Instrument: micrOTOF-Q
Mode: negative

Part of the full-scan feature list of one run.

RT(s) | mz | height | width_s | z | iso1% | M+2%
836 | 311.174 | 2.6e2 | 2 | - | - | -
836 | 724.889 | 2.8e2 | 2 | - | - | -
836 | 446.906 | 2.6e2 | 2 | - | - | -
836 | 792.871 | 2.2e2 | 2 | - | - | -
837 | 514.889 | 3.0e2 | 6 | - | - | -
837 | 300.266 | 2.7e2 | 2 | - | - | -
838 | 378.920 | 4.6e2 | 4 | - | - | -
838 | 367.242 | 2.4e2 | 2 | - | - | -
839 | 514.897 | 2.0e2 | 4 | - | - | -
839 | 575.457 | 4.1e2 | 4 | - | - | -
840 | 757.447 | 5.8e2 | 6 | - | - | -
840 | 588.896 | 4.8e2 | 3 | - | - | -
840 | 690.457 | 5.4e2 | 4 | - | - | -
841 | 576.452 | 1.8e2 | 2 | - | - | -
841 | 174.958 | 6.7e2 | 12 | - | - | -
842 | 242.947 | 5.9e2 | 4 | - | - | -
842 | 325.184 | 5.6e2 | 4 | - | - | -
842 | 690.450 | 5.3e2 | 3 | - | - | -
842 | 758.449 | 3.4e2 | 2 | - | - | -
843 | 690.462 | 3.6e2 | 2 | - | - | -
845 | 249.968 | 2.6e2 | 2 | - | - | -
845 | 355.286 | 2.1e2 | 2 | - | - | -
845 | 310.934 | 4.3e2 | 11 | - | - | -
846 | 588.902 | 5.3e2 | 6 | - | - | -
846 | 471.275 | 3.8e2 | 3 | - | - | -
846 | 622.473 | 5.0e2 | 2 | - | - | -
847 | 656.891 | 2.8e2 | 19 | - | - | -
847 | 116.933 | 1.9e2 | 2 | - | - | -
847 | 520.915 | 6.8e2 | 12 | - | - | -
847 | 523.338 | 3.4e2 | 4 | - | - | -
848 | 471.267 | 3.3e2 | 5 | - | - | -
848 | 501.360 | 1.9e2 | 3 | - | - | -
848 | 455.351 | 5.0e2 | 3 | 1 | 49 | -
848 | 792.871 | 2.9e2 | 2 | - | - | -
848 | 524.346 | 1.8e2 | 3 | - | - | -
849 | 249.966 | 2.0e2 | 4 | - | - | -
849 | 591.319 | 1.9e2 | 4 | - | - | -
849 | 378.920 | 4.9e2 | 8 | - | - | -
849 | 339.198 | 4.7e2 | 7 | - | - | -
850 | 588.894 | 4.8e2 | 6 | - | - | -
850 | 174.954 | 4.5e2 | 5 | - | - | -
850 | 389.189 | 2.9e2 | 3 | - | - | -
851 | 317.946 | 2.2e2 | 4 | - | - | -
851 | 321.206 | 5.8e2 | 2 | - | - | -
851 | 311.169 | 5.1e2 | 8 | - | - | -
851 | 525.170 | 2.8e2 | 3 | - | - | -
851 | 457.180 | 2.8e2 | 3 | - | - | -
851 | 709.490 | 2.1e2 | 4 | - | - | -
852 | 378.910 | 5.4e2 | 4 | - | - | -
852 | 254.219 | 1.6e2 | 1 | - | - | -
852 | 452.928 | 8.1e2 | 3 | - | - | -
852 | 367.291 | 2.1e2 | 2 | - | - | -
853 | 683.468 | 2.0e2 | 3 | - | - | -
853 | 382.237 | 1.8e2 | 2 | - | - | -
853 | 588.903 | 7.2e2 | 5 | - | - | -
853 | 381.234 | 4.0e2 | 6 | - | - | -
854 | 378.918 | 4.6e2 | 13 | - | - | -
854 | 242.944 | 6.5e2 | 2 | - | - | -
854 | 174.959 | 4.9e2 | 3 | - | - | -
855 | 311.167 | 4.2e2 | 5 | - | - | -
855 | 249.964 | 2.5e2 | 3 | - | - | -
855 | 100.932 | 1.7e2 | 2 | - | - | -
855 | 339.202 | 2.7e2 | 3 | - | - | -
856 | 325.180 | 3.6e2 | 2 | - | - | -
856 | 294.955 | 2.6e2 | 4 | - | - | -
856 | 514.887 | 2.0e2 | 2 | - | - | -
856 | 792.877 | 1.7e2 | 7 | - | - | -
857 | 724.882 | 3.1e2 | 8 | - | - | -
857 | 327.248 | 2.2e2 | 3 | - | - | -
857 | 687.437 | 3.4e2 | 2 | - | - | -
858 | 226.962 | 1.9e2 | 5 | - | - | -
859 | 310.931 | 6.7e2 | 9 | - | - | -
859 | 339.204 | 2.8e2 | 8 | - | - | -
859 | 326.190 | 2.1e2 | 2 | - | - | -
859 | 242.946 | 8.0e2 | 3 | - | - | -
860 | 362.945 | 1.9e2 | 3 | - | - | -
861 | 656.888 | 3.9e2 | 13 | - | - | -
861 | 311.167 | 3.2e2 | 1 | - | - | -
862 | 174.956 | 4.1e2 | 6 | - | - | -
862 | 421.294 | 2.6e2 | 2 | - | - | -
862 | 378.922 | 5.7e2 | 7 | - | - | -
862 | 557.269 | 2.0e2 | 2 | - | - | -
863 | 311.170 | 3.2e2 | 3 | - | - | -
864 | 310.932 | 4.0e2 | 3 | - | - | -
864 | 249.965 | 3.1e2 | 3 | - | - | -
864 | 724.878 | 2.1e2 | 6 | - | - | -
865 | 588.904 | 5.6e2 | 5 | - | - | -
865 | 381.241 | 2.3e2 | 2 | - | - | -
865 | 326.187 | 1.9e2 | 4 | - | - | -
867 | 182.987 | 1.7e2 | 4 | - | - | -
867 | 792.861 | 1.9e2 | 3 | - | - | -
868 | 242.942 | 5.4e2 | 6 | - | - | -
868 | 709.479 | 2.0e2 | 2 | - | - | -
868 | 396.948 | 6.8e2 | 3 | 1 | 33 | -
868 | 362.942 | 2.3e2 | 3 | - | - | -
869 | 310.932 | 3.2e2 | 5 | - | - | -
869 | 311.173 | 3.1e2 | 3 | - | - | -
869 | 507.197 | 6.3e2 | 4 | - | - | -
869 | 372.222 | 5.8e2 | 4 | - | - | -
870 | 575.182 | 4.2e2 | 2 | 1 | 44 | -
870 | 643.178 | 2.8e2 | 2 | - | - | -
870 | 508.198 | 2.0e2 | 4 | - | - | -
870 | 656.901 | 1.9e2 | 2 | - | - | -
872 | 325.185 | 4.8e2 | 11 | - | - | -
872 | 297.150 | 1.8e2 | 2 | - | - | -
873 | 724.877 | 2.0e2 | 5 | - | - | -
873 | 520.910 | 7.3e2 | 8 | 1 | 23 | -
873 | 297.239 | 1.6e2 | 3 | - | - | -
874 | 378.918 | 4.0e2 | 2 | - | - | -
874 | 353.218 | 3.5e2 | 5 | - | - | -
874 | 656.898 | 3.1e2 | 2 | - | - | -
874 | 709.479 | 1.8e2 | 2 | - | - | -
875 | 513.177 | 1.8e2 | 3 | - | - | -
875 | 311.168 | 4.6e2 | 8 | - | - | -
875 | 174.954 | 2.7e2 | 3 | - | - | -
875 | 309.205 | 2.7e2 | 2 | - | - | -
875 | 445.184 | 1.9e2 | 2 | - | - | -
876 | 415.208 | 7.0e2 | 4 | - | - | -
877 | 483.195 | 5.5e2 | 3 | - | - | -
877 | 551.184 | 3.6e2 | 4 | - | - | -
877 | 280.233 | 7.7e2 | 2 | - | - | -
877 | 311.164 | 4.3e2 | 4 | - | - | -
877 | 339.202 | 2.8e2 | 4 | - | - | -
878 | 687.164 | 2.4e2 | 3 | - | - | -
878 | 299.259 | 2.3e2 | 3 | - | - | -
878 | 484.203 | 2.2e2 | 3 | - | - | -
880 | 180.970 | 6.4e2 | 3 | - | - | -
880 | 997.589 | 5.7e2 | 5 | - | - | -
880 | 588.905 | 3.6e2 | 5 | - | - | -
881 | 838.537 | 2.3e2 | 1 | - | - | -
882 | 997.601 | 4.6e2 | 8 | - | - | -
882 | 341.303 | 3.0e2 | 2 | - | - | -
883 | 458.351 | 4.6e2 | 2 | 1 | 38 | -
883 | 369.297 | 1.8e2 | 2 | - | - | -
884 | 695.426 | 3.6e2 | 4 | - | - | -
884 | 838.524 | 2.6e2 | 2 | - | - | -
884 | 412.340 | 6.5e2 | 3 | - | - | -
884 | 839.541 | 2.0e2 | 6 | - | - | -
884 | 425.256 | 3.0e2 | 3 | - | - | -
885 | 724.889 | 2.7e2 | 2 | - | - | -
885 | 369.303 | 3.5e2 | 4 | 1 | 26 | -
885 | 458.343 | 4.1e2 | 1 | - | - | -
885 | 339.200 | 3.6e2 | 3 | - | - | -
886 | 253.214 | 1.8e2 | 3 | - | - | -
886 | 520.907 | 5.4e2 | 5 | - | - | -
887 | 997.591 | 3.0e2 | 3 | - | - | -
887 | 311.171 | 2.2e2 | 3 | - | - | -
888 | 180.974 | 8.6e2 | 6 | - | - | -
889 | 709.487 | 2.3e2 | 5 | - | - | -
889 | 310.928 | 2.3e2 | 4 | - | - | -
889 | 226.964 | 1.9e2 | 2 | - | - | -
890 | 362.941 | 1.7e2 | 4 | - | - | -
891 | 656.891 | 4.2e2 | 6 | - | - | -
891 | 378.921 | 3.4e2 | 4 | - | - | -
891 | 378.917 | 2.8e2 | 4 | - | - | -
892 | 242.947 | 2.5e2 | 3 | - | - | -
892 | 372.312 | 2.6e2 | 2 | - | - | -
894 | 807.503 | 4.6e2 | 1 | - | - | -
894 | 381.244 | 2.4e2 | 4 | - | - | -
894 | 514.887 | 1.8e2 | 3 | - | - | -
896 | 242.943 | 3.8e2 | 1 | - | - | -
897 | 685.489 | 1.7e2 | 3 | - | - | -
897 | 683.475 | 2.1e2 | 2 | - | - | -
898 | 381.244 | 3.2e2 | 2 | - | - | -
900 | 724.883 | 2.9e2 | 4 | - | - | -
900 | 317.242 | 2.7e2 | 2 | - | - | -
901 | 325.180 | 4.8e2 | 2 | - | - | -
901 | 453.926 | 2.0e2 | 6 | - | - | -
902 | 311.171 | 4.6e2 | 4 | - | - | -
903 | 588.901 | 7.7e2 | 30 | - | - | -
904 | 373.232 | 3.3e2 | 2 | 1 | 27 | -
904 | 305.248 | 6.3e2 | 5 | - | - | -
904 | 317.950 | 2.8e2 | 5 | - | - | -
905 | 378.918 | 2.6e2 | 8 | - | - | -
906 | 385.940 | 2.7e2 | 2 | - | - | -
906 | 645.422 | 2.4e2 | 2 | - | - | -
906 | 174.954 | 2.2e2 | 3 | - | - | -
907 | 311.166 | 4.0e2 | 4 | - | - | -
907 | 709.486 | 2.8e2 | 2 | - | - | -
908 | 249.971 | 2.8e2 | 4 | - | - | -
908 | 297.152 | 2.2e2 | 2 | - | - | -
908 | 174.960 | 1.8e2 | 3 | - | - | -
908 | 299.257 | 5.6e2 | 3 | - | - | -
908 | 339.202 | 1.9e2 | 6 | - | - | -
909 | 381.244 | 3.9e2 | 4 | - | - | -
909 | 326.187 | 2.2e2 | 3 | - | - | -
910 | 325.185 | 5.1e2 | 9 | - | - | -
911 | 724.881 | 3.2e2 | 11 | - | - | -
911 | 249.961 | 2.7e2 | 2 | - | - | -
911 | 116.931 | 2.0e2 | 3 | - | - | -
912 | 311.170 | 3.4e2 | 2 | - | - | -
912 | 807.508 | 2.5e2 | 3 | - | - | -
913 | 381.248 | 2.2e2 | 2 | - | - | -
913 | 656.888 | 4.9e2 | 5 | - | - | -
914 | 174.960 | 2.4e2 | 2 | - | - | -
916 | 311.164 | 3.0e2 | 3 | - | - | -
916 | 663.159 | 2.8e2 | 2 | - | - | -
916 | 312.170 | 2.2e2 | 2 | - | - | -
917 | 527.178 | 4.9e2 | 3 | - | - | -
917 | 602.452 | 4.9e2 | 5 | - | - | -
918 | 297.150 | 2.4e2 | 3 | - | - | -
918 | 254.912 | 1.9e2 | 3 | - | - | -
919 | 591.258 | 4.8e2 | 3 | - | - | -
919 | 591.267 | 5.4e2 | 4 | - | - | -
919 | 811.689 | 4.8e2 | 4 | 1 | 40 | -
919 | 269.213 | 3.1e2 | 4 | - | - | -
919 | 392.210 | 4.0e2 | 6 | - | - | -
919 | 351.228 | 1.9e2 | 2 | - | - | -
920 | 669.434 | 5.3e2 | 1 | 1 | 41 | -
920 | 339.201 | 2.8e2 | 7 | - | - | -
921 | 311.164 | 3.2e2 | 2 | - | - | -
921 | 313.237 | 3.0e2 | 3 | - | - | -
921 | 527.185 | 6.5e2 | 3 | - | - | -
921 | 737.425 | 2.6e2 | 3 | - | - | -
922 | 182.991 | 1.7e2 | 3 | - | - | -
923 | 242.169 | 3.3e2 | 3 | - | - | -
923 | 249.962 | 2.0e2 | 2 | - | - | -
924 | 180.974 | 7.9e2 | 10 | - | - | -
924 | 383.321 | 2.5e2 | 3 | - | - | -
924 | 385.932 | 1.9e2 | 3 | - | - | -
924 | 182.987 | 2.4e2 | 4 | - | - | -
925 | 180.972 | 4.7e2 | 5 | 1 | 16 | -
925 | 724.874 | 2.5e2 | 4 | - | - | -
925 | 595.173 | 3.0e2 | 6 | - | - | -
926 | 356.321 | 4.2e2 | 2 | - | - | -
926 | 242.943 | 1.7e2 | 2 | - | - | -
926 | 588.905 | 6.6e2 | 2 | - | - | -
927 | 381.244 | 2.0e2 | 5 | - | - | -
928 | 792.868 | 2.4e2 | 7 | - | - | -
928 | 588.899 | 6.2e2 | 5 | - | - | -
929 | 277.184 | 2.0e2 | 2 | - | - | -
930 | 656.895 | 3.3e2 | 5 | - | - | -
930 | 709.485 | 1.7e2 | 7 | - | - | -
931 | 323.221 | 4.2e2 | 6 | - | - | -
931 | 724.890 | 3.1e2 | 8 | - | - | -
932 | 116.932 | 2.6e2 | 3 | - | - | -
933 | 919.013 | 2.3e2 | 3 | 1 | 46 | -
933 | 621.200 | 2.1e2 | 2 | - | - | -
933 | 311.170 | 4.0e2 | 6 | - | - | -
933 | 249.963 | 2.7e2 | 3 | - | - | -
934 | 418.229 | 4.6e2 | 2 | - | - | -
934 | 317.946 | 2.6e2 | 4 | - | - | -
934 | 553.204 | 6.6e2 | 4 | 1 | 26 | -
934 | 353.307 | 4.7e2 | 5 | - | - | -
934 | 621.193 | 2.6e2 | 6 | - | - | -
935 | 653.473 | 2.3e2 | 1 | - | - | -
935 | 689.180 | 3.0e2 | 2 | - | - | -
935 | 461.370 | 2.8e2 | 3 | - | - | -
936 | 554.192 | 2.0e2 | 2 | - | - | -
936 | 297.155 | 1.8e2 | 4 | - | - | -
937 | 381.239 | 1.8e2 | 3 | - | - | -
938 | 180.974 | 5.7e2 | 2 | - | - | -
939 | 760.499 | 1.7e2 | 3 | - | - | -
940 | 724.878 | 2.9e2 | 7 | - | - | -
940 | 792.877 | 2.0e2 | 2 | - | - | -
941 | 453.926 | 2.1e2 | 3 | - | - | -
941 | 656.884 | 4.3e2 | 4 | - | - | -
941 | 249.968 | 3.3e2 | 3 | - | - | -
942 | 339.200 | 1.8e2 | 4 | - | - | -
943 | 282.261 | 1.9e2 | 3 | - | - | -
944 | 588.903 | 8.2e2 | 7 | - | - | -
944 | 468.903 | 2.0e2 | 2 | - | - | -
944 | 553.198 | 1.7e2 | 4 | - | - | -
944 | 281.245 | 4.4e2 | 6 | - | - | -
944 | 417.223 | 3.4e2 | 3 | - | - | -
944 | 485.211 | 2.0e2 | 4 | - | - | -
945 | 180.975 | 7.7e2 | 2 | - | - | -
945 | 349.236 | 4.9e2 | 7 | - | - | -
945 | 709.493 | 2.0e2 | 2 | - | - | -
946 | 317.954 | 2.8e2 | 7 | - | - | -
946 | 421.179 | 3.1e2 | 2 | - | - | -
946 | 337.235 | 2.3e2 | 2 | - | - | -
947 | 656.888 | 3.5e2 | 6 | - | - | -
947 | 710.498 | 2.2e2 | 2 | - | - | -
948 | 353.301 | 2.3e2 | 1 | - | - | -
950 | 685.487 | 1.8e2 | 4 | - | - | -
951 | 588.904 | 6.1e2 | 8 | - | - | -
951 | 311.172 | 3.1e2 | 3 | - | - | -
951 | 307.266 | 3.2e2 | 3 | - | - | -
951 | 375.250 | 1.7e2 | 2 | - | - | -
952 | 323.215 | 2.6e2 | 4 | - | - | -
952 | 353.308 | 7.0e2 | 3 | 1 | 28 | -
952 | 904.524 | 1.8e2 | 2 | - | - | -
953 | 836.537 | 4.2e2 | 7 | - | - | -
953 | 182.991 | 2.9e2 | 3 | - | - | -
953 | 851.531 | 1.7e2 | 3 | - | - | -
954 | 724.893 | 2.5e2 | 2 | - | - | -
955 | 317.948 | 2.6e2 | 3 | - | - | -
955 | 588.898 | 5.0e2 | 2 | - | - | -
955 | 281.244 | 1.9e2 | 2 | - | - | -
956 | 656.882 | 3.7e2 | 3 | - | - | -
957 | 792.873 | 3.5e2 | 3 | - | - | -
957 | 182.988 | 2.0e2 | 2 | - | - | -
957 | 792.859 | 2.0e2 | 6 | - | - | -
958 | 656.894 | 5.0e2 | 7 | - | - | -
958 | 255.235 | 2.1e2 | 2 | - | - | -
959 | 397.332 | 8.1e2 | 3 | - | - | -
959 | 709.491 | 2.7e2 | 2 | - | - | -
959 | 249.962 | 2.1e2 | 4 | - | - | -
959 | 473.217 | 1.9e2 | 3 | - | - | -
959 | 337.231 | 5.1e2 | 3 | - | - | -
960 | 325.183 | 3.9e2 | 5 | - | - | -
960 | 724.886 | 2.8e2 | 5 | - | - | -
961 | 588.905 | 8.1e2 | 6 | - | - | -
961 | 709.474 | 2.2e2 | 2 | - | - | -
961 | 479.370 | 2.0e2 | 5 | - | - | -
962 | 318.953 | 1.6e2 | 2 | - | - | -
963 | 369.334 | 7.2e2 | 3 | - | - | -
963 | 182.991 | 3.3e2 | 6 | - | - | -
963 | 369.341 | 6.4e2 | 3 | - | - | -
963 | 588.898 | 5.4e2 | 3 | - | - | -
964 | 391.319 | 3.0e2 | 3 | - | - | -
964 | 339.200 | 2.6e2 | 2 | - | - | -
965 | 953.566 | 8.4e2 | 3 | 1 | 57 | -
965 | 817.547 | 2.6e2 | 3 | - | - | -
965 | 325.187 | 4.2e2 | 1 | - | - | -
965 | 525.382 | 1.8e2 | 4 | - | - | -
966 | 100.934 | 1.8e2 | 3 | - | - | -
966 | 479.375 | 3.9e2 | 4 | - | - | -
967 | 345.241 | 2.7e2 | 3 | - | - | -
967 | 182.987 | 1.9e2 | 3 | - | - | -
968 | 277.175 | 1.8e2 | 3 | - | - | -
969 | 311.165 | 2.6e2 | 3 | - | - | -
970 | 859.540 | 2.4e2 | 3 | - | - | -
971 | 588.904 | 6.2e2 | 4 | 1 | 15 | -
972 | 620.431 | 1.8e2 | 3 | - | - | -
972 | 656.892 | 5.7e2 | 5 | - | - | -
973 | 619.424 | 3.0e2 | 5 | - | - | -
973 | 317.950 | 2.8e2 | 2 | - | - | -
973 | 297.149 | 2.1e2 | 3 | - | - | -
974 | 325.180 | 4.0e2 | 3 | - | - | -
975 | 860.858 | 2.4e2 | 6 | - | - | -
976 | 180.974 | 8.7e2 | 17 | - | - | -
976 | 792.865 | 3.1e2 | 3 | 1 | 34 | -
976 | 453.924 | 2.0e2 | 3 | - | - | -
978 | 862.560 | 2.1e2 | 2 | - | - | -
978 | 182.992 | 2.4e2 | 3 | - | - | -
978 | 657.895 | 1.9e2 | 1 | - | - | -
979 | 724.882 | 5.0e2 | 4 | - | - | -
979 | 928.843 | 1.7e2 | 6 | - | - | -
980 | 381.298 | 4.8e2 | 2 | - | - | -
980 | 311.164 | 3.3e2 | 3 | - | - | -
980 | 763.463 | 2.5e2 | 2 | - | - | -
980 | 318.954 | 1.7e2 | 3 | - | - | -
981 | 861.553 | 6.2e2 | 7 | - | - | -
981 | 385.941 | 2.1e2 | 3 | - | - | -
982 | 317.952 | 2.5e2 | 5 | - | - | -
982 | 182.988 | 2.8e2 | 3 | - | - | -
982 | 283.266 | 6.8e2 | 3 | - | - | -
982 | 862.556 | 3.5e2 | 8 | - | - | -
983 | 837.553 | 2.2e2 | 2 | - | - | -
983 | 709.488 | 1.9e2 | 6 | - | - | -
984 | 837.539 | 3.0e2 | 3 | - | - | -
984 | 685.488 | 1.8e2 | 5 | - | - | -
985 | 860.855 | 2.4e2 | 6 | - | - | -
985 | 979.590 | 1.8e2 | 3 | - | - | -
986 | 317.955 | 2.7e2 | 4 | - | - | -
986 | 317.949 | 3.8e2 | 2 | - | - | -
987 | 710.493 | 1.8e2 | 3 | - | - | -
987 | 589.911 | 1.7e2 | 3 | - | - | -
988 | 656.891 | 6.8e2 | 7 | 1 | 15 | -
988 | 453.925 | 2.4e2 | 3 | - | - | -
988 | 837.550 | 2.2e2 | 2 | - | - | -
988 | 283.264 | 2.1e2 | 2 | - | - | -
989 | 792.870 | 4.6e2 | 4 | - | - | -
989 | 182.985 | 3.6e2 | 3 | - | - | -
990 | 325.181 | 3.8e2 | 5 | - | - | -
990 | 339.200 | 3.0e2 | 2 | - | - | -
990 | 318.953 | 1.7e2 | 3 | - | - | -
991 | 838.560 | 3.0e2 | 7 | - | - | -
991 | 724.886 | 4.5e2 | 2 | - | - | -
991 | 113.992 | 1.8e2 | 3 | - | - | -
992 | 709.489 | 2.5e2 | 2 | - | - | -
992 | 685.495 | 2.3e2 | 3 | - | - | -
992 | 325.186 | 3.7e2 | 2 | - | - | -
993 | 487.227 | 7.0e2 | 7 | - | - | -
993 | 555.212 | 4.1e2 | 4 | - | - | -
993 | 182.992 | 2.7e2 | 6 | - | - | -
994 | 352.253 | 4.9e2 | 2 | - | - | -
994 | 384.198 | 2.0e2 | 2 | - | - | -
995 | 861.544 | 2.2e2 | 2 | - | - | -
995 | 325.187 | 5.8e2 | 1 | - | - | -
995 | 339.198 | 3.4e2 | 4 | - | - | -
995 | 352.257 | 6.2e2 | 3 | - | - | -
995 | 623.206 | 2.3e2 | 3 | - | - | -
997 | 311.167 | 5.8e2 | 5 | - | - | -
997 | 419.239 | 8.4e2 | 8 | - | - | -
998 | 384.355 | 8.0e2 | 4 | - | - | -
998 | 457.383 | 2.6e2 | 3 | - | - | -
998 | 339.203 | 3.6e2 | 4 | - | - | -
999 | 457.395 | 1.7e2 | 2 | - | - | -
999 | 709.485 | 2.1e2 | 2 | - | - | -
999 | 312.172 | 1.8e2 | 2 | - | - | -
1000 | 724.880 | 1.9e2 | 4 | - | - | -
1000 | 180.974 | 4.4e2 | 7 | - | - | -
1001 | 588.903 | 4.9e2 | 7 | - | - | -
1002 | 452.922 | 8.2e2 | 10 | - | - | -
1002 | 861.551 | 4.6e2 | 2 | 1 | 74 | -
1002 | 685.488 | 2.6e2 | 2 | - | - | -
1003 | 657.419 | 3.0e2 | 5 | - | - | -
